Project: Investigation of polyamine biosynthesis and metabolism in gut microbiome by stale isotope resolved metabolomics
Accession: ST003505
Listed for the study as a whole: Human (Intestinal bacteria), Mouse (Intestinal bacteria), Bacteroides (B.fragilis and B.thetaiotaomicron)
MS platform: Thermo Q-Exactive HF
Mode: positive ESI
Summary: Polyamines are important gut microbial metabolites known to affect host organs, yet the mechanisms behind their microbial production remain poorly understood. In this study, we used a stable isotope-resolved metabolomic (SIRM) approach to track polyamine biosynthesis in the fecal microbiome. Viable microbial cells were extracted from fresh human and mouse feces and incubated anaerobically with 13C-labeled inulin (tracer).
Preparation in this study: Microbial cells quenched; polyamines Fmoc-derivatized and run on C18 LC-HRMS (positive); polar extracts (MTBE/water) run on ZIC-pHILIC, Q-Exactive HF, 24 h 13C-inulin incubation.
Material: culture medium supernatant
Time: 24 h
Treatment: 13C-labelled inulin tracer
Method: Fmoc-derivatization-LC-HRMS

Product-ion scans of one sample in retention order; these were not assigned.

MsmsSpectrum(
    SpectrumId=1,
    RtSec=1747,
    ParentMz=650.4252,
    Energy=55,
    mz=[474.910,299.980,454.958,333.848,87.004],
    rel_int=[999,865,851,833,715]
)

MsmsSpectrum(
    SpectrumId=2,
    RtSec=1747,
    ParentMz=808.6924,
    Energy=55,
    mz=[315.852,773.054,662.589,92.910],
    rel_int=[999,933,856,681]
)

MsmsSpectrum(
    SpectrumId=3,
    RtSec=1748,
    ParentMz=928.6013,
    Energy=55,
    mz=[198.667,341.022,90.238,92.025,72.304,102.999],
    rel_int=[999,968,939,895,774,771]
)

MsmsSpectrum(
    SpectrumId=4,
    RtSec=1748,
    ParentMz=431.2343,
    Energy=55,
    mz=[250.423,96.219,79.293,68.159,69.053,53.474],
    rel_int=[999,925,892,791,787,709]
)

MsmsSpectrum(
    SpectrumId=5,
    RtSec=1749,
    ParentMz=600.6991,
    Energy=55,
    mz=[467.610,132.608,548.953,393.458,56.405,297.445,88.606,90.772,73.922,54.325],
    rel_int=[999,990,953,905,888,883,756,748,737,647]
)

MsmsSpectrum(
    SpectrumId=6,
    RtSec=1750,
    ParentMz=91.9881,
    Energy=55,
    mz=[87.049,59.803,50.770],
    rel_int=[999,708,691]
)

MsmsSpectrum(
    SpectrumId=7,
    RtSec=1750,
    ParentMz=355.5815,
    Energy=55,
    mz=[280.068,172.227,150.689,110.882,205.388,66.857,104.521,69.612,62.821],
    rel_int=[999,975,917,883,846,845,803,785,728]
)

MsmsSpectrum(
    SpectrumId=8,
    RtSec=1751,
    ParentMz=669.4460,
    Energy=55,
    mz=[421.697,102.968,105.937,180.084,96.111,54.976],
    rel_int=[999,945,922,856,847,776]
)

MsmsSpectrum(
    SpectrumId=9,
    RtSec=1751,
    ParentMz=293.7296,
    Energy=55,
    mz=[63.029,219.149,144.462,176.210,59.347,53.101,62.528,63.574,65.102],
    rel_int=[999,973,917,868,863,816,809,790,759]
)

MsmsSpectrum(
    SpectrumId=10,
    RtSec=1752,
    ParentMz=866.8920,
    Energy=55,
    mz=[286.520,373.882,143.232,273.582,192.420,97.131,165.244,250.985],
    rel_int=[999,844,838,817,776,748,732,709]
)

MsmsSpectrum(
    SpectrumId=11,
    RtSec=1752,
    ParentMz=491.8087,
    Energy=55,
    mz=[472.740,354.389,194.243,51.006,78.885],
    rel_int=[999,978,789,748,718]
)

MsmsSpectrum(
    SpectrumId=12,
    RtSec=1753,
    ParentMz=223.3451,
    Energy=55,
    mz=[83.240,56.287,50.961,51.624,53.826,53.308],
    rel_int=[999,802,791,789,700,687]
)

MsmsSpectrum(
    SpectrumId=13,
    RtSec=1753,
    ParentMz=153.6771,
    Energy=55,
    mz=[85.019,69.455,92.889,71.600,99.286,149.011,94.357,54.149,90.130,62.859,63.486],
    rel_int=[999,983,953,912,912,889,879,860,844,813,777]
)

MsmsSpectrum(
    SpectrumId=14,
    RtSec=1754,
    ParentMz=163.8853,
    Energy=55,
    mz=[95.066,94.418,161.819,64.088,57.809,53.774],
    rel_int=[999,954,940,886,834,833]
)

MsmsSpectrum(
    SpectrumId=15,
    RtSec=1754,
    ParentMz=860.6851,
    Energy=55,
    mz=[214.378,231.468,120.462,80.931,75.807],
    rel_int=[999,995,961,898,772]
)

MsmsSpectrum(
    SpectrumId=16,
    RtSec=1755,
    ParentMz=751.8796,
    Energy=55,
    mz=[639.508,293.819,500.253,59.018],
    rel_int=[999,967,938,717]
)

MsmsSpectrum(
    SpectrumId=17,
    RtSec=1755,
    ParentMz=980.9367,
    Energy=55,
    mz=[347.996,579.953,350.317,584.978,147.144],
    rel_int=[999,985,953,903,857]
)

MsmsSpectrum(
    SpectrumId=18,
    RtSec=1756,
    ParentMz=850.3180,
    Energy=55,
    mz=[156.706,478.464,716.738,192.781,133.697,116.262,62.158],
    rel_int=[999,826,818,798,722,712,699]
)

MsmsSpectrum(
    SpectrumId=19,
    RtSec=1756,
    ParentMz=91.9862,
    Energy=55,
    mz=[61.642,82.304,71.978,50.531],
    rel_int=[999,988,935,891]
)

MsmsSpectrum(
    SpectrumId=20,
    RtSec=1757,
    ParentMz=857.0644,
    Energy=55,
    mz=[386.949,198.928,184.601],
    rel_int=[999,948,719]
)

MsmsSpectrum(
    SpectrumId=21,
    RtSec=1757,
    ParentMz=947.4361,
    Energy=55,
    mz=[864.393,256.585,941.794,77.718,900.512,114.440,74.150,95.374],
    rel_int=[999,969,939,880,878,759,743,723]
)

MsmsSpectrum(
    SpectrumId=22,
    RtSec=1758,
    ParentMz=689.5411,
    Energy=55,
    mz=[668.336,458.964,491.517,131.070,52.005],
    rel_int=[999,985,878,802,616]
)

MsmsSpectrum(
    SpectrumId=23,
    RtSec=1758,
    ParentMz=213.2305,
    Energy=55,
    mz=[72.601,97.782,65.832,53.963,55.479],
    rel_int=[999,853,843,824,776]
)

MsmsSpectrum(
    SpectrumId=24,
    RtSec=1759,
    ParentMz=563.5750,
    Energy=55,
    mz=[95.011,326.368,133.172,59.940,75.069],
    rel_int=[999,896,778,722,661]
)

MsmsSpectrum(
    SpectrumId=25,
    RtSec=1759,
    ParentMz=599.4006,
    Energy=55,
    mz=[80.280,99.792,458.192,95.263,108.634,84.410,60.640,60.072,62.200],
    rel_int=[999,944,919,845,844,827,751,748,703]
)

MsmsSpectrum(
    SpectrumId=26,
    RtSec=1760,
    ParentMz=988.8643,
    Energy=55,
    mz=[129.180,737.464,189.269,105.888,110.940,131.617,71.334],
    rel_int=[999,886,839,797,784,694,658]
)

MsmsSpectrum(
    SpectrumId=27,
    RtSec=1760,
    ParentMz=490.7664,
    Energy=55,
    mz=[414.828,435.653,422.382,272.264],
    rel_int=[999,965,959,925]
)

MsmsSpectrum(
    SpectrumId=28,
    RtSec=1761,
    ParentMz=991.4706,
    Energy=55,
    mz=[211.051,504.653,460.240,695.562,236.799,269.335],
    rel_int=[999,963,935,863,859,771]
)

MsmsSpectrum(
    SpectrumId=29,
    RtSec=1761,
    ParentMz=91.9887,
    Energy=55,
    mz=[76.869,60.338,61.234,52.312],
    rel_int=[999,934,857,777]
)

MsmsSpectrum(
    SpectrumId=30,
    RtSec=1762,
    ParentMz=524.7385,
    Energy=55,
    mz=[455.736,489.440,396.081,363.697],
    rel_int=[999,906,826,774]
)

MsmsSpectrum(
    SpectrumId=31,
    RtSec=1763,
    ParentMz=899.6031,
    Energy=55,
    mz=[314.856,544.217,80.116,115.146],
    rel_int=[999,970,910,834]
)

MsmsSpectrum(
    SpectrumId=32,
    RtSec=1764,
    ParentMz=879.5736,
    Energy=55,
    mz=[640.733,196.794,229.981,382.991,71.938],
    rel_int=[999,739,718,681,588]
)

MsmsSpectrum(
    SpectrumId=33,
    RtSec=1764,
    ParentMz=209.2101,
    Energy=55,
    mz=[145.868,121.664,183.889,152.563,64.697,54.418],
    rel_int=[999,978,953,836,805,767]
)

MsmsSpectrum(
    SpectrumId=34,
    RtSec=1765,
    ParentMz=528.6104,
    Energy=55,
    mz=[231.765,115.523,108.486,287.166,89.547,351.257,51.256],
    rel_int=[999,977,945,925,834,813,735]
)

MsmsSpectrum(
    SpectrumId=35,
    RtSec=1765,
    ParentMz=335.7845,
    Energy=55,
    mz=[83.316,313.398,130.460,147.593,68.497,85.774,92.425,63.219],
    rel_int=[999,937,894,894,865,834,757,739]
)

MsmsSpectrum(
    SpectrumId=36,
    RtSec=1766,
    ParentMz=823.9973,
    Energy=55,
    mz=[815.209,645.037,79.093,346.632,68.839,62.631],
    rel_int=[999,979,881,855,821,757]
)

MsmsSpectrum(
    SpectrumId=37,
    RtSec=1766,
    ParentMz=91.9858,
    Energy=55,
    mz=[64.132,63.716,51.729,55.502],
    rel_int=[999,998,906,801]
)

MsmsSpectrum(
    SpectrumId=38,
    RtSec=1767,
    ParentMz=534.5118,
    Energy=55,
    mz=[475.844,89.995,159.243,61.780,50.608],
    rel_int=[999,831,787,733,690]
)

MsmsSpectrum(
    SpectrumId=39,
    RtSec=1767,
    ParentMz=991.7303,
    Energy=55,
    mz=[864.727,266.213,107.919,313.218],
    rel_int=[999,872,840,822]
)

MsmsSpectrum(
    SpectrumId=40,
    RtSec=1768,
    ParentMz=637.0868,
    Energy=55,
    mz=[244.037,245.720,266.032,85.906,287.038,93.886,181.828],
    rel_int=[999,897,893,855,841,840,795]
)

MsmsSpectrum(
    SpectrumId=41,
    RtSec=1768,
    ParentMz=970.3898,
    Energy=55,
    mz=[868.629,68.907,79.081,95.867],
    rel_int=[999,853,842,815]
)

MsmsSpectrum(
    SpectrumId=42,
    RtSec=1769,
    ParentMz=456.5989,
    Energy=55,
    mz=[52.185,102.996,87.963,129.699,120.418,73.205,53.417,55.092],
    rel_int=[999,979,948,932,924,801,779,749]
)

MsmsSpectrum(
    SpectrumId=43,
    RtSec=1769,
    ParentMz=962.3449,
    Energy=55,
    mz=[210.739,896.578,218.672,261.831,81.828],
    rel_int=[999,944,834,822,777]
)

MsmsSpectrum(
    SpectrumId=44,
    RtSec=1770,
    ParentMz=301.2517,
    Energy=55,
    mz=[96.343,102.295,79.971,170.308,270.576,67.926,67.901,71.254,69.279,54.708],
    rel_int=[999,886,882,872,824,775,772,758,733,662]
)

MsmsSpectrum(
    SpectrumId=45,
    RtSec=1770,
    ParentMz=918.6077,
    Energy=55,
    mz=[370.771,334.041,211.178,86.069],
    rel_int=[999,955,851,751]
)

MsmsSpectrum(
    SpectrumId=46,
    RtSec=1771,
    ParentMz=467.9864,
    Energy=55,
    mz=[356.343,91.095,181.908,401.030],
    rel_int=[999,883,873,774]
)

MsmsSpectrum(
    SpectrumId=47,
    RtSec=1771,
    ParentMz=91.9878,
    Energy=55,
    mz=[87.075,74.855],
    rel_int=[999,899]
)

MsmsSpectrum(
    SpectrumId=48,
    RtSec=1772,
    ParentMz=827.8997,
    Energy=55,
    mz=[467.409,758.777,293.319,239.742],
    rel_int=[999,983,907,892]
)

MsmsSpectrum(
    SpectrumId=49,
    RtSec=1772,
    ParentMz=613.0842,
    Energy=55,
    mz=[209.102,152.190,356.108,63.953,61.058,58.952],
    rel_int=[999,812,798,788,696,652]
)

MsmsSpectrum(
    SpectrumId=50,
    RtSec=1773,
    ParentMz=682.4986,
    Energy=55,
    mz=[302.690,176.994,321.946,101.918],
    rel_int=[999,975,958,858]
)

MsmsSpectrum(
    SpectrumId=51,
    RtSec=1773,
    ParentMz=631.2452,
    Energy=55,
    mz=[225.882,116.148,203.966,163.074,94.112,58.887],
    rel_int=[999,937,934,877,835,662]
)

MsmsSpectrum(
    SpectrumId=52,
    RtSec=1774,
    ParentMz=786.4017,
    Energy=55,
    mz=[418.343,393.984,242.162,195.772,109.869],
    rel_int=[999,939,884,859,818]
)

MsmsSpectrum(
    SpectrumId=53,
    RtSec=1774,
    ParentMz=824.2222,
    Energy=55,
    mz=[668.403,441.691,349.931,444.312,281.120],
    rel_int=[999,984,935,875,790]
)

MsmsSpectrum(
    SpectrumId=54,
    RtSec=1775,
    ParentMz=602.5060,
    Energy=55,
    mz=[435.019,554.979,404.284,290.860],
    rel_int=[999,893,890,828]
)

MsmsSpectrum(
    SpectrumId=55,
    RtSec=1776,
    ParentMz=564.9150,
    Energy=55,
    mz=[216.219,395.362,299.750,94.058,70.985,56.014,54.009],
    rel_int=[999,916,887,806,735,712,602]
)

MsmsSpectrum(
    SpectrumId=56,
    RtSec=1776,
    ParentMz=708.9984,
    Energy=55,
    mz=[116.919,449.925,188.776,94.872,118.077],
    rel_int=[999,984,926,898,820]
)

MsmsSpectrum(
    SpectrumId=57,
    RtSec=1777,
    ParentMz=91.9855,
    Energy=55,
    mz=[84.012,64.345,60.175,86.451,85.599],
    rel_int=[999,991,854,838,832]
)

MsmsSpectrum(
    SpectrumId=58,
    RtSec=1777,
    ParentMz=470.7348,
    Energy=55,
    mz=[406.164,259.730,141.015,95.065,50.030],
    rel_int=[999,883,869,813,719]
)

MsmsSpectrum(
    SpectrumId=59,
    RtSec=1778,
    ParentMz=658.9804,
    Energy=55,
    mz=[332.028,521.305,478.692,386.175,62.980,52.046,51.998],
    rel_int=[999,958,936,894,724,669,659]
)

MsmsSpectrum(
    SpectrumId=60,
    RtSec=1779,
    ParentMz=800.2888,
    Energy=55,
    mz=[705.217,632.985,427.943,527.398,192.941,84.079],
    rel_int=[999,998,998,939,800,779]
)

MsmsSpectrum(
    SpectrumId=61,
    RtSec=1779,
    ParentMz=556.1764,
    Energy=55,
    mz=[111.902,295.945,130.022,403.730,106.118,342.183,74.941],
    rel_int=[999,979,979,949,875,843,815]
)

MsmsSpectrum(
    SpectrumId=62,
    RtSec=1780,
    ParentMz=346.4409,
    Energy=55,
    mz=[256.218,334.236,305.960,70.954],
    rel_int=[999,949,926,923]
)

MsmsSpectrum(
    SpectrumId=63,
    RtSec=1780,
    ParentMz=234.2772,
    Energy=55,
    mz=[183.685,125.501,68.778,226.968,214.619,63.128,68.388,107.047,85.278,73.443,51.187,52.561],
    rel_int=[999,919,886,852,816,797,760,759,736,699,639,630]
)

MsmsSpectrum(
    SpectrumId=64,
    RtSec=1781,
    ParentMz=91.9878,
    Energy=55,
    mz=[83.364,65.494,60.706,51.357,51.427,59.034],
    rel_int=[999,951,942,900,820,787]
)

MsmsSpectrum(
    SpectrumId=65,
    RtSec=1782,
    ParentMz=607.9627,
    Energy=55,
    mz=[173.494,58.716,297.485,369.698,82.488,56.325,91.465,53.758,51.563],
    rel_int=[999,946,894,859,840,780,780,763,721]
)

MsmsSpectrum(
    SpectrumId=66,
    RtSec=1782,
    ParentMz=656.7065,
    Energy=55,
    mz=[302.595,283.653,123.150,66.480,58.317,52.718,54.989],
    rel_int=[999,947,905,726,724,711,698]
)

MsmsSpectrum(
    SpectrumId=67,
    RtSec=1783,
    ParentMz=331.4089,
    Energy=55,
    mz=[121.695,260.929,214.165,243.493,87.930,77.306,68.675],
    rel_int=[999,973,946,896,878,810,776]
)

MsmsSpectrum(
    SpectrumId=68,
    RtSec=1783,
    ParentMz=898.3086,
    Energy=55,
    mz=[429.125,352.650,111.879,842.380,204.136,148.080,346.282,345.198],
    rel_int=[999,853,841,824,814,774,682,677]
)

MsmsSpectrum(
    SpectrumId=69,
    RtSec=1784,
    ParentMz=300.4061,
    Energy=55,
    mz=[210.109,89.752,89.495,175.285,57.788,289.587,151.330,150.569,133.438,53.500,52.545],
    rel_int=[999,957,950,933,886,879,846,845,819,752,644]
)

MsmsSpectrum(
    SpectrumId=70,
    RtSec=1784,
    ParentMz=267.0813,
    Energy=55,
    mz=[211.689,246.615,98.060,221.387,93.155,134.265,156.770,67.524],
    rel_int=[999,938,921,806,787,787,729,659]
)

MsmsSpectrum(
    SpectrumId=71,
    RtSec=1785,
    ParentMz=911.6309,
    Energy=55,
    mz=[280.217,107.762,182.575,64.440,84.667,96.273,64.900,77.123],
    rel_int=[999,964,956,943,939,851,796,788]
)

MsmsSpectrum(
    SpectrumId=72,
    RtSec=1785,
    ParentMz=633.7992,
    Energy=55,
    mz=[334.087,437.501,327.053,145.841,240.905,394.379,611.076,399.699,377.729,56.958],
    rel_int=[999,931,853,847,845,843,831,776,767,758]
)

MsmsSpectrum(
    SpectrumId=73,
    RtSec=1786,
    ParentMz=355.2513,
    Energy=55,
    mz=[132.222,179.473,92.238,219.826,61.938],
    rel_int=[999,739,659,657,564]
)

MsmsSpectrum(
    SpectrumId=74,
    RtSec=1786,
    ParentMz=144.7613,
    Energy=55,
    mz=[103.628,93.730,108.116,57.377,51.549,52.765],
    rel_int=[999,738,732,715,699,647]
)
